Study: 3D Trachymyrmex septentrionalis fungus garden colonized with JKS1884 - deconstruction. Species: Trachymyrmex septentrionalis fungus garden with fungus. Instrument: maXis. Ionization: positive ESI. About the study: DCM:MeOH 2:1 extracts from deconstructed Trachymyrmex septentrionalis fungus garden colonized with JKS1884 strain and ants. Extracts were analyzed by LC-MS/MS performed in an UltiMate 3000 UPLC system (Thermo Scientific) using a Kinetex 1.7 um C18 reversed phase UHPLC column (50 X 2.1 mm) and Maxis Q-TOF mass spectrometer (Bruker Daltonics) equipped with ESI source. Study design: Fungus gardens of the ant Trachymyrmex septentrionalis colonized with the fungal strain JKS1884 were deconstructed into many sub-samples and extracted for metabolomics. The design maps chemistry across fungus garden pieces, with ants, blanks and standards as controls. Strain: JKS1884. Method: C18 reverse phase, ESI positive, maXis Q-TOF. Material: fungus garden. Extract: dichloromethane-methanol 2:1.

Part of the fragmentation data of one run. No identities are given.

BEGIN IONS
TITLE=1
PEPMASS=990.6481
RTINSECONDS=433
156.029 1
251.123 1
257.170 1
270.209 1
281.133 1
333.196 1
340.257 1
341.263 1
342.267 1
351.212 1
368.254 1
369.253 3
370.257 2
377.320 2
460.346 1
465.224 1
467.328 1
468.325 1
469.327 1
470.331 1
501.340 1
504.322 1
509.338 1
511.312 1
525.348 2
526.352 2
527.345 2
528.361 1
532.345 1
547.315 1
744.501 6
745.507 3
930.614 1
931.628 1
988.682 1
990.647 100
END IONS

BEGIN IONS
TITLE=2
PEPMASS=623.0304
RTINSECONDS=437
287.948 5
289.942 6
331.955 12
333.948 4
351.959 9
353.956 5
373.966 5
393.971 22
413.976 13
415.972 11
455.985 16
457.984 5
475.993 21
477.990 34
540.006 100
541.009 12
558.017 29
623.032 96
END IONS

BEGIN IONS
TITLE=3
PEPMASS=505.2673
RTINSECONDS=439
123.116 4
124.113 20
136.053 100
138.049 19
END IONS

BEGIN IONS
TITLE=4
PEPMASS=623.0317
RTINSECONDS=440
287.949 5
289.943 7
290.928 4
331.951 11
351.958 8
353.951 4
373.962 5
393.969 21
413.976 16
415.971 15
455.987 17
457.983 7
475.993 22
477.989 38
478.986 5
540.006 99
541.009 12
558.018 37
559.020 5
623.032 100
END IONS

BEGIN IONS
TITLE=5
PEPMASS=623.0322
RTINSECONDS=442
269.938 4
287.950 4
289.943 7
290.926 4
291.938 7
329.958 5
331.954 13
351.958 9
352.947 4
353.957 6
373.961 4
393.970 23
395.965 4
413.975 17
415.970 13
455.986 20
457.984 7
475.994 21
477.988 36
478.991 5
540.006 100
541.009 11
558.017 36
559.022 6
623.032 97
END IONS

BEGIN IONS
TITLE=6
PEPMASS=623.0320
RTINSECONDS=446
287.946 5
289.943 7
329.958 4
331.954 14
333.954 5
351.962 9
353.957 5
373.963 5
393.970 23
395.968 5
413.978 15
415.973 14
455.987 20
457.985 6
475.993 21
477.989 38
478.985 5
540.006 100
541.006 14
558.017 31
623.031 95
END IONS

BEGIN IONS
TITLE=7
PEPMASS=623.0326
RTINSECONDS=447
269.938 4
289.942 10
290.928 5
331.953 11
351.958 11
353.956 4
393.971 22
395.965 4
413.976 14
415.971 15
455.987 18
457.982 5
475.993 23
477.989 35
478.985 5
540.006 100
541.007 11
558.016 31
623.031 91
END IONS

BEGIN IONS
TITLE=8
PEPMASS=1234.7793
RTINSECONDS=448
191.158 1
193.124 1
198.138 1
277.159 1
299.164 1
313.119 1
318.309 1
343.227 2
353.207 1
354.168 1
395.242 1
455.248 1
456.256 2
465.305 1
467.322 2
499.341 1
516.222 1
526.337 1
634.478 1
637.401 1
669.365 1
743.369 1
747.455 1
758.512 5
759.514 1
1130.764 3
1131.744 2
1132.790 2
1148.765 2
1149.786 2
1190.785 13
1191.784 9
1192.796 2
1193.782 1
1232.773 1
1234.781 100
END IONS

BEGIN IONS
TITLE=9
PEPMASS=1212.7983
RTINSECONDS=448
188.129 6
213.196 7
231.210 9
255.171 13
270.217 24
286.235 16
340.261 17
341.254 6
368.255 80
369.257 17
370.260 6
399.324 8
438.328 12
439.329 5
456.345 10
467.324 100
468.327 34
524.343 94
525.348 36
532.390 5
554.265 6
558.354 5
576.375 62
577.385 19
637.429 51
638.427 18
639.439 8
689.454 20
690.459 8
728.485 7
736.537 21
737.534 9
746.477 48
747.486 23
748.486 8
958.639 5
END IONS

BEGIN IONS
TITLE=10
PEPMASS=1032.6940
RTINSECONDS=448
124.090 6
158.976 5
170.090 5
184.074 5
242.054 5
246.159 5
260.141 6
275.220 5
291.090 5
308.201 5
334.226 5
341.118 5
341.262 4
394.268 5
405.240 6
426.192 7
467.306 6
473.168 5
483.318 6
497.285 4
509.262 6
525.354 5
549.283 5
553.202 4
553.258 91
553.404 5
554.263 34
569.227 5
577.397 6
593.258 5
758.524 19
759.508 7
827.389 7
945.660 8
1030.682 22
1032.690 100
END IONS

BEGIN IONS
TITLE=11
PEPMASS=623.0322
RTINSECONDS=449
287.948 6
289.943 7
290.928 4
331.954 9
333.948 5
351.964 8
353.954 4
373.962 4
393.970 22
413.975 14
415.971 14
455.988 21
457.985 5
475.992 23
477.989 41
540.006 100
541.008 13
558.017 34
559.020 5
623.033 91
END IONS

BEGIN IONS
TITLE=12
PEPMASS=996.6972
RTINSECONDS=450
213.197 10
255.172 19
270.218 17
340.259 38
341.259 6
368.254 100
369.256 20
374.294 14
453.308 81
454.312 21
467.326 20
487.376 6
510.328 81
511.331 25
512.335 4
524.345 11
538.353 6
544.397 6
623.414 22
624.413 10
722.510 9
END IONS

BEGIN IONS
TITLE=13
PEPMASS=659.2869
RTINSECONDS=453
117.071 2
119.088 3
135.121 2
159.117 2
184.177 2
185.075 2
185.100 2
195.097 3
201.160 2
205.137 2
207.120 2
214.115 3
217.148 3
233.148 2
236.156 4
237.172 2
240.065 3
247.134 3
250.050 3
256.134 3
290.216 2
291.154 3
312.362 12
329.075 3
333.248 2
339.195 2
350.157 2
365.225 2
392.166 2
474.349 2
525.365 2
527.235 2
582.241 2
584.261 2
604.902 3
659.290 100
END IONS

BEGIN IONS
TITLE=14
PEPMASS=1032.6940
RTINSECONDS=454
149.133 2
177.163 1
189.094 1
207.131 1
247.090 1
256.132 1
259.126 2
322.126 2
337.270 1
345.232 1
382.259 2
385.156 1
393.317 1
397.143 1
397.232 1
409.303 1
414.235 2
429.219 1
441.167 1
509.245 2
577.413 1
591.344 1
593.282 3
594.272 1
605.384 1
630.367 1
732.409 1
752.474 1
758.522 7
759.524 4
784.474 1
944.653 3
945.619 2
1030.670 7
1030.776 1
1032.693 100
END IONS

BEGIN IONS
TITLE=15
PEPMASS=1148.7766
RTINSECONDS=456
107.052 9
167.142 6
189.095 7
207.140 9
226.952 8
251.181 6
274.115 7
277.041 7
281.142 7
321.197 6
345.236 21
369.210 6
376.262 7
414.260 6
453.272 6
467.312 6
483.281 6
485.163 6
495.353 7
499.316 8
515.913 7
599.505 6
621.489 7
675.359 7
719.454 21
720.464 13
721.415 7
721.490 9
725.443 7
727.688 6
758.528 12
915.578 6
944.635 6
1126.530 6
1146.770 100
1148.773 93
END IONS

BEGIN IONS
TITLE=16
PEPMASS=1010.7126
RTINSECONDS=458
213.197 7
255.170 21
268.228 5
270.218 16
286.234 5
340.259 28
341.260 5
368.253 100
369.255 21
374.289 16
375.293 4
467.321 94
468.326 23
487.377 7
524.343 75
525.347 22
526.351 5
544.394 9
637.427 21
638.432 6
736.531 6
END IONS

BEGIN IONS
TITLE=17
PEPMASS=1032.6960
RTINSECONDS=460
174.970 1
184.076 5
257.099 1
259.166 1
260.169 1
301.209 1
302.214 1
333.199 1
335.217 1
363.259 1
433.252 2
465.307 2
466.308 1
468.331 1
469.289 1
471.317 1
543.321 1
548.291 1
557.320 1
581.375 1
590.390 1
591.511 3
645.443 1
649.418 1
667.398 1
758.516 8
759.506 3
761.448 1
778.540 2
803.429 1
944.665 1
945.704 1
1028.676 1
1029.668 1
1030.683 4
1032.697 100
END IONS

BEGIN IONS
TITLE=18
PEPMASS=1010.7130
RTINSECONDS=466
213.197 10
255.170 30
270.181 6
270.218 25
286.237 6
340.258 31
341.261 10
368.254 100
369.256 26
374.282 12
375.292 4
439.330 7
467.322 82
468.327 25
487.375 14
488.372 5
524.343 54
525.347 21
526.346 4
544.389 11
545.395 8
637.429 17
638.442 6
736.533 10
END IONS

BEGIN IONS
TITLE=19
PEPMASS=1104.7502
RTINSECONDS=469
630.443 1
631.452 1
633.469 1
680.653 2
682.639 1
758.513 4
759.511 1
760.515 1
944.628 1
945.645 1
1104.751 100
END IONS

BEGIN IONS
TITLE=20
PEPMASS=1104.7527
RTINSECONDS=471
153.097 1
222.122 2
245.125 1
263.117 2
277.208 1
279.073 1
310.185 1
341.318 2
366.128 2
410.395 1
461.248 1
467.277 2
496.309 2
501.366 2
529.277 1
543.356 2
547.318 2
553.321 1
583.353 1
605.369 2
631.427 2
633.420 2
634.478 2
649.467 2
674.404 2
680.657 4
681.677 2
682.641 3
684.642 1
697.414 2
758.514 7
759.538 2
823.194 1
944.637 2
1102.782 2
1104.756 100
END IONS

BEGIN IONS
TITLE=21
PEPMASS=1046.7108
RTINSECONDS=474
197.082 1
229.117 3
263.117 1
271.255 1
275.169 1
288.110 1
301.151 1
311.207 1
341.136 4
369.132 1
376.206 1
381.231 2
397.242 2
409.206 2
413.228 2
455.281 1
483.232 1
508.234 1
509.263 2
515.414 1
542.413 1
574.344 2
592.682 2
625.418 1
659.342 1
661.393 1
694.384 1
701.433 1
728.495 1
744.499 7
745.512 2
806.481 2
846.514 1
931.641 2
1043.713 2
1046.713 100
END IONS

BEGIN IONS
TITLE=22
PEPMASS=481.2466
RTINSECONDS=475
112.121 3
116.112 3
123.111 5
157.899 4
199.189 4
200.119 4
219.202 4
232.216 5
235.056 6
249.164 3
261.193 4
293.088 4
296.338 3
308.331 4
310.300 3
316.098 3
340.320 3
377.218 4
389.822 4
420.296 4
425.172 14
426.182 5
426.845 5
479.271 4
479.468 3
481.250 100
END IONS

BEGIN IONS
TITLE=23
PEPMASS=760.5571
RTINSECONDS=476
104.112 5
107.087 5
135.116 5
138.096 9
184.074 100
185.078 10
236.152 15
237.151 5
239.232 5
245.220 4
261.217 4
272.257 7
274.253 6
290.245 8
449.307 5
478.352 4
496.367 11
497.360 5
498.376 25
499.379 11
562.484 5
597.489 7
599.502 6
758.593 20
END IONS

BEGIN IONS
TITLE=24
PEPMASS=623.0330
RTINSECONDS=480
245.939 5
287.953 5
289.946 7
331.955 10
351.961 8
393.970 21
395.964 4
413.980 15
415.974 14
455.990 19
457.983 7
475.994 22
477.993 41
540.009 98
541.014 13
558.021 33
620.704 5
623.036 100
END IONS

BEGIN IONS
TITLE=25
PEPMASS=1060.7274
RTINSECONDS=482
758.519 6
759.526 3
760.527 1
944.642 1
945.647 1
1058.678 1
1058.737 1
1060.727 100
END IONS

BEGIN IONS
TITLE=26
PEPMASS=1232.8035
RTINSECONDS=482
110.108 1
221.112 1
355.228 1
368.262 1
455.256 1
468.330 1
469.266 1
470.269 1
524.342 1
525.345 1
574.388 1
575.388 1
575.496 1
576.500 1
719.445 1
758.519 7
759.522 2
760.532 1
778.542 1
782.551 1
787.392 1
986.665 2
987.661 1
988.678 1
1232.804 100
END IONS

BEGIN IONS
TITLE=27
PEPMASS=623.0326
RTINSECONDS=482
287.945 4
289.943 5
331.954 12
349.966 5
351.959 8
353.955 4
373.962 4
393.970 20
395.965 4
413.976 16
415.974 15
455.986 18
457.984 5
475.993 23
477.990 38
478.986 5
540.007 96
541.012 11
558.018 29
559.019 4
620.710 6
623.033 100
END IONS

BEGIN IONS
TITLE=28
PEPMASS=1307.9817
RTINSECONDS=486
451.318 100
452.321 30
453.324 5
469.329 21
470.332 6
879.651 8
880.655 5
END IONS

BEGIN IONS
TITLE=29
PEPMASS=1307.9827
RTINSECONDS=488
451.318 100
452.321 30
453.326 5
469.329 22
470.333 7
879.647 7
880.652 5
END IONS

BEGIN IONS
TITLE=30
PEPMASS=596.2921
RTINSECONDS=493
497.281 7
592.675 41
593.676 100
594.629 5
594.679 24
596.292 90
END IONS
